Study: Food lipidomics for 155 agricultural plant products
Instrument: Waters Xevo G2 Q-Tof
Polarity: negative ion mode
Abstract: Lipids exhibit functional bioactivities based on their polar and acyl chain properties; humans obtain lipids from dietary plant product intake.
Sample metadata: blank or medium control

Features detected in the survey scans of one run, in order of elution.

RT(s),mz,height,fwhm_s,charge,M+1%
355,146.875,1.9e2,2,-,-
355,137.005,1.7e2,2,-,-
355,189.859,1.5e2,4,-,-
355,122.036,2.9e2,3,-,-
355,160.842,1.9e2,4,-,-
355,744.625,1.9e2,1,-,-
356,138.019,3.0e2,1,-,-
356,673.477,1.4e2,3,-,-
356,670.448,2.3e2,2,-,-
356,182.841,1.7e2,2,-,-
356,322.715,4.2e2,5,-,-
356,162.839,2.8e2,2,-,-
356,119.028,1.6e2,3,-,-
357,695.462,3.5e2,3,-,-
357,221.841,4.3e2,3,-,-
357,142.881,3.8e2,2,-,-
357,123.057,1.7e2,4,-,-
358,255.821,3.2e2,3,-,-
358,151.053,1.8e2,1,-,-
358,221.837,3.9e2,3,-,-
358,146.877,1.3e2,1,-,-
359,136.052,2.2e2,3,-,-
359,134.037,3.8e2,2,-,-
359,320.711,4.4e2,2,-,-
360,257.820,4.3e2,3,-,-
360,697.474,2.1e2,1,-,-
360,137.008,3.2e2,4,-,-
360,100.934,2.2e2,2,-,-
360,119.024,1.4e2,2,-,-
360,157.046,1.4e2,4,-,-
361,199.802,3.9e2,1,-,-
361,106.040,2.2e2,1,-,-
361,255.818,4.2e2,3,-,-
361,130.038,1.6e2,1,-,-
361,122.034,1.6e2,2,-,-
361,107.023,1.3e2,2,-,-
361,142.884,3.2e2,1,-,-
361,148.053,1.9e2,2,-,-
361,139.006,2.2e2,2,-,-
361,297.871,1.4e2,2,-,-
362,245.896,2.9e2,3,-,-
362,261.881,1.4e2,2,-,-
362,309.077,2.6e2,1,-,-
362,322.713,2.2e2,2,-,-
362,144.882,4.5e2,5,-,-
362,320.716,3.4e2,2,-,-
362,758.464,1.5e2,2,-,-
362,162.836,1.3e2,2,-,-
363,255.822,3.2e2,4,-,-
363,123.056,2.5e2,2,-,-
363,182.841,1.8e2,3,-,-
363,691.435,1.3e2,2,-,-
364,134.038,2.6e2,1,-,-
364,297.867,2.2e2,1,-,-
364,257.822,4.3e2,3,-,-
364,199.804,4.2e2,5,-,-
364,106.040,1.8e2,3,-,-
364,160.843,1.6e2,2,-,-
365,697.471,3.4e2,2,-,-
365,672.471,2.2e2,3,-,-
365,286.758,1.4e2,2,-,-
366,318.719,2.6e2,2,-,-
366,107.028,2.3e2,2,-,-
366,181.937,1.9e2,3,-,-
366,243.899,4.2e2,2,-,-
366,136.050,2.9e2,1,-,-
366,162.840,2.3e2,2,-,-
366,146.962,4.1e2,3,-,-
366,322.713,3.5e2,2,-,-
366,691.431,1.7e2,1,-,-
367,255.817,3.2e2,3,-,-
367,121.041,1.6e2,4,-,-
367,696.474,1.6e2,2,-,-
367,146.878,1.3e2,2,-,-
367,324.713,2.1e2,3,-,-
368,100.935,3.4e2,2,-,-
368,180.860,2.0e2,1,-,-
368,243.903,2.0e2,2,-,-
368,223.844,4.0e2,1,-,-
368,257.820,2.8e2,2,-,-
369,134.039,2.0e2,2,-,-
369,130.043,1.9e2,3,-,-
369,107.024,2.4e2,2,-,-
369,189.864,2.1e2,2,-,-
369,243.900,4.0e2,2,-,-
369,318.719,2.0e2,2,-,-
370,257.817,4.4e2,6,-,-
370,144.883,4.0e2,2,-,-
370,320.719,3.2e2,3,-,-
370,146.969,2.9e2,3,-,-
370,142.882,2.7e2,3,-,-
370,148.051,1.4e2,4,-,-
370,324.708,1.7e2,1,-,-
371,120.055,2.7e2,3,-,-
371,245.897,1.5e2,3,-,-
371,255.819,2.6e2,3,-,-
371,182.834,1.5e2,3,-,-
371,123.059,1.3e2,2,-,-
371,221.843,4.3e2,3,-,-
372,160.846,1.9e2,4,-,-
372,146.967,3.9e2,3,-,-
372,121.042,1.5e2,1,-,-
372,137.005,3.0e2,2,-,-
372,699.487,1.6e2,1,-,-
372,136.054,3.6e2,3,-,-
372,124.051,3.0e2,1,-,-
373,122.033,1.6e2,2,-,-
373,107.024,1.9e2,2,-,-
374,322.714,4.3e2,5,-,-
374,199.803,3.6e2,2,-,-
374,223.835,2.2e2,1,-,-
374,669.445,3.4e2,5,-,-
374,137.035,2.9e2,2,-,-
374,181.941,2.4e2,4,-,-
374,695.457,2.7e2,2,-,-
374,693.453,1.6e2,2,-,-
375,157.046,2.0e2,2,-,-
375,697.457,1.7e2,2,-,-
375,218.879,1.6e2,2,-,-
375,259.816,2.2e2,2,-,-
375,299.199,3.3e2,3,-,-
375,100.931,1.3e2,3,-,-
376,106.042,1.9e2,1,-,-
376,134.043,1.4e2,2,-,-
376,148.051,1.9e2,2,-,-
376,189.859,1.6e2,1,-,-
376,248.918,1.5e2,2,-,-
376,255.820,3.1e2,2,-,-
376,100.935,2.1e2,2,-,-
376,318.716,2.0e2,2,-,-
377,187.943,2.5e2,1,-,-
377,148.048,1.6e2,2,-,-
377,693.440,2.0e2,7,-,-
377,121.041,1.8e2,1,-,-
377,697.473,2.1e2,6,-,-
378,693.428,1.4e2,3,-,-
378,756.431,2.0e2,2,-,-
379,107.025,2.7e2,3,-,-
379,181.935,1.7e2,3,-,-
379,127.051,1.5e2,2,-,-
379,671.460,4.1e2,6,-,-
379,119.025,2.2e2,3,-,-
379,106.038,1.9e2,6,-,-
380,245.896,4.2e2,2,-,-
380,695.472,2.4e2,5,-,-
380,257.817,4.2e2,1,-,-
380,100.931,2.1e2,2,-,-
380,151.048,1.6e2,2,-,-
380,216.881,2.2e2,2,-,-
381,124.051,3.0e2,1,-,-
381,324.716,2.8e2,1,-,-
381,136.054,1.8e2,3,-,-
381,221.839,4.1e2,5,-,-
382,121.040,2.1e2,1,-,-
382,162.838,1.4e2,2,-,-
382,181.939,1.6e2,3,-,-
382,189.864,2.6e2,3,-,-
382,110.035,1.4e2,2,-,-
383,182.836,2.2e2,5,-,-
383,136.049,1.4e2,1,-,-
383,100.935,1.3e2,2,-,-
383,693.443,1.7e2,4,-,-
383,224.896,1.6e2,2,-,-
383,112.999,1.6e2,3,-,-
383,146.970,3.1e2,2,-,-
383,695.464,2.0e2,7,-,-
383,297.867,1.9e2,2,-,-
383,160.842,1.6e2,4,-,-
384,299.200,3.2e2,2,-,-
384,255.819,3.5e2,4,-,-
384,191.855,1.7e2,1,-,-
385,121.042,2.0e2,3,-,-
385,134.036,3.4e2,2,-,-
385,670.453,1.7e2,3,-,-
385,672.463,2.1e2,2,-,-
386,696.474,2.2e2,3,-,-
386,245.889,2.1e2,2,-,-
387,261.898,1.9e2,3,-,-
387,119.027,1.5e2,2,-,-
387,158.972,2.4e2,2,-,-
387,100.937,2.2e2,4,-,-
387,100.932,2.0e2,2,-,-
387,324.717,2.0e2,2,-,-
387,134.034,1.6e2,4,-,-
388,121.036,2.8e2,4,-,-
388,119.948,2.3e2,2,-,-
388,299.204,2.1e2,2,-,-
388,123.057,2.0e2,1,-,-
388,122.035,1.9e2,2,-,-
388,142.883,3.7e2,3,-,-
388,671.458,4.3e2,1,-,-
388,107.024,2.2e2,1,-,-
388,324.711,1.6e2,2,-,-
389,158.978,3.3e2,1,-,-
389,182.837,2.2e2,1,-,-
389,669.450,2.8e2,3,-,-
389,318.714,1.8e2,3,-,-
389,754.406,1.5e2,2,-,-
390,695.458,4.4e2,2,-,-
390,221.838,3.6e2,5,-,-
390,142.881,2.1e2,2,-,-
390,106.041,2.0e2,2,-,-
390,157.041,2.7e2,2,-,-
390,134.037,2.3e2,4,-,-
390,670.451,2.1e2,2,-,-
390,137.011,1.8e2,2,-,-
390,119.028,3.0e2,1,-,-
390,123.058,2.5e2,2,-,-
391,245.894,2.4e2,1,-,-
391,695.463,4.0e2,3,-,-
391,697.482,2.9e2,2,-,-
391,162.839,3.1e2,2,-,-
392,669.448,3.4e2,5,-,-
392,261.891,1.7e2,2,-,-
392,121.037,2.7e2,2,-,-
392,130.040,1.8e2,2,-,-
392,187.862,1.6e2,3,-,-
392,218.874,1.5e2,3,-,-
392,672.452,2.4e2,2,-,-
392,139.007,1.8e2,2,-,-
392,157.048,1.4e2,2,-,-
393,255.822,3.3e2,2,-,-
393,106.039,3.1e2,1,-,-
393,162.842,1.4e2,2,-,-
393,324.713,2.5e2,2,-,-
393,136.054,1.7e2,3,-,-
393,221.843,3.7e2,2,-,-
394,158.972,2.2e2,1,-,-
394,693.442,2.0e2,2,-,-
394,188.857,1.3e2,4,-,-
394,695.467,3.3e2,1,-,-
394,137.032,1.6e2,3,-,-
395,137.005,2.1e2,3,-,-
395,199.804,3.6e2,5,-,-
395,257.824,2.0e2,1,-,-
395,107.026,1.6e2,7,-,-
396,158.977,2.1e2,2,-,-
396,146.966,4.4e2,4,-,-
396,299.203,2.8e2,1,-,-
397,144.880,4.2e2,5,-,-
397,696.471,1.5e2,2,-,-
397,671.457,3.8e2,2,-,-
397,181.940,1.6e2,1,-,-
397,139.007,1.5e2,4,-,-
397,134.040,1.4e2,2,-,-
397,187.888,2.0e2,2,-,-
397,324.716,1.9e2,1,-,-
398,673.477,2.1e2,1,-,-
398,299.200,4.0e2,3,-,-
398,106.036,2.6e2,3,-,-
398,123.055,2.2e2,4,-,-
399,106.042,2.1e2,4,-,-
399,138.021,3.9e2,2,-,-
400,669.443,3.8e2,4,-,-
400,430.632,1.8e2,3,-,-
400,144.882,3.6e2,2,-,-
400,299.206,1.6e2,1,-,-
401,187.942,1.9e2,2,-,-
401,199.804,3.4e2,5,-,-
401,169.879,1.4e2,1,-,-
401,693.446,3.8e2,2,-,-
401,122.037,2.3e2,3,-,-
401,204.926,2.0e2,2,-,-
401,107.025,1.7e2,3,-,-
401,324.712,1.5e2,3,-,-
401,160.891,1.3e2,2,-,-
401,142.880,3.0e2,2,-,-
401,136.046,2.1e2,2,-,-
402,320.710,3.9e2,2,-,-
402,221.842,3.4e2,2,-,-
402,134.036,2.8e2,2,-,-
402,144.880,3.6e2,5,-,-
402,145.050,1.7e2,2,-,-
402,191.856,1.4e2,2,-,-
402,151.048,1.4e2,3,-,-
403,245.895,1.9e2,2,-,-
403,218.875,1.7e2,1,-,-
403,136.053,1.3e2,3,-,-
403,130.039,2.0e2,1,-,-
403,100.933,1.8e2,7,-,-
403,216.882,1.6e2,3,-,-
403,107.024,3.2e2,1,-,-
403,160.842,1.8e2,4,-,-
404,138.021,1.5e2,3,-,-
404,257.818,2.3e2,2,-,-
404,243.902,3.8e2,3,-,-
404,299.204,3.0e2,2,-,-
405,695.459,3.1e2,5,-,-
405,137.027,2.4e2,1,-,-
406,318.713,1.8e2,2,-,-
406,124.050,1.6e2,3,-,-
406,257.815,3.2e2,3,-,-
406,324.707,2.3e2,1,-,-
406,187.941,2.1e2,2,-,-
407,255.821,3.6e2,2,-,-
407,125.037,2.5e2,1,-,-
407,181.941,2.1e2,1,-,-
407,756.451,1.9e2,1,-,-
407,123.054,1.8e2,4,-,-
407,139.010,1.5e2,2,-,-
408,299.191,4.0e2,3,-,-
408,142.881,3.4e2,4,-,-
408,120.057,1.9e2,1,-,-
408,139.051,1.7e2,2,-,-
408,257.823,3.7e2,2,-,-
409,221.842,3.9e2,1,-,-
409,320.711,4.1e2,2,-,-
409,157.051,3.5e2,2,-,-
409,182.836,2.8e2,2,-,-
409,124.055,1.6e2,2,-,-
409,137.035,1.6e2,2,-,-
410,144.882,1.8e2,3,-,-
410,146.961,4.0e2,3,-,-
410,136.050,1.9e2,6,-,-
410,160.840,1.4e2,2,-,-
410,671.460,3.6e2,4,-,-
410,146.964,2.7e2,2,-,-
410,181.939,2.6e2,2,-,-
410,130.044,2.1e2,3,-,-
410,430.622,1.8e2,3,-,-
411,121.040,2.1e2,1,-,-
411,142.877,1.7e2,3,-,-
411,127.052,1.6e2,1,-,-
412,146.970,3.9e2,1,-,-
412,299.208,3.2e2,1,-,-
412,255.820,2.9e2,1,-,-
412,125.035,2.0e2,3,-,-
412,324.706,3.6e2,2,-,-
412,158.977,1.4e2,2,-,-
412,139.001,2.0e2,2,-,-
412,142.882,2.5e2,3,-,-
413,671.470,4.2e2,3,-,-
413,181.939,3.6e2,1,-,-
413,669.456,3.4e2,3,-,-
413,106.041,2.7e2,4,-,-
413,695.471,2.5e2,4,-,-
413,123.058,3.5e2,1,-,-
413,137.033,2.1e2,2,-,-
413,299.200,3.2e2,2,-,-
414,137.004,2.4e2,2,-,-
414,732.441,1.9e2,2,-,-
414,259.814,1.9e2,3,-,-
414,121.040,1.8e2,2,-,-
414,695.463,4.5e2,2,-,-
414,221.842,3.4e2,3,-,-
414,670.457,1.9e2,2,-,-
414,182.858,1.6e2,2,-,-
415,320.715,3.9e2,3,-,-
415,136.052,2.8e2,3,-,-
415,255.822,1.9e2,3,-,-
415,199.804,2.9e2,2,-,-
415,138.017,1.6e2,2,-,-
415,187.941,2.4e2,2,-,-
415,106.041,3.5e2,1,-,-
415,693.441,2.2e2,3,-,-
416,134.034,2.6e2,3,-,-
416,245.893,3.8e2,1,-,-
416,100.925,1.6e2,3,-,-
417,734.459,1.5e2,2,-,-
417,148.050,1.9e2,2,-,-
417,219.842,3.0e2,2,-,-
417,142.881,4.0e2,1,-,-
417,138.020,1.5e2,4,-,-
417,791.412,1.3e2,1,-,-
418,106.044,3.7e2,2,-,-
418,243.902,2.6e2,1,-,-
418,146.876,1.5e2,1,-,-
418,324.712,2.2e2,6,-,-
418,221.842,4.1e2,3,-,-
418,107.023,2.1e2,5,-,-
419,672.466,3.4e2,4,-,-
419,187.946,1.6e2,1,-,-
419,100.933,1.8e2,3,-,-
419,121.038,1.5e2,1,-,-
420,144.884,3.5e2,3,-,-
420,137.008,2.0e2,5,-,-
420,324.717,3.0e2,2,-,-
420,106.040,2.0e2,2,-,-
421,199.803,3.6e2,2,-,-
421,107.027,2.1e2,2,-,-
421,695.457,1.9e2,3,-,-
422,160.840,1.4e2,1,-,-
422,669.443,4.3e2,5,-,-
422,219.843,3.7e2,2,-,-
422,299.199,3.7e2,3,-,-
422,257.817,3.5e2,4,-,-
422,106.042,2.6e2,3,-,-
422,120.054,2.4e2,2,-,-
422,119.025,1.8e2,3,-,-
422,696.470,1.8e2,5,-,-
422,137.035,1.7e2,3,-,-
422,255.820,3.4e2,3,-,-
423,158.976,2.5e2,2,-,-
423,181.940,2.1e2,3,-,-
423,182.834,1.4e2,1,-,-
423,216.885,1.3e2,2,-,-
423,221.844,2.9e2,1,-,-
424,162.839,1.4e2,2,-,-
424,123.054,1.4e2,3,-,-
424,138.019,1.7e2,2,-,-
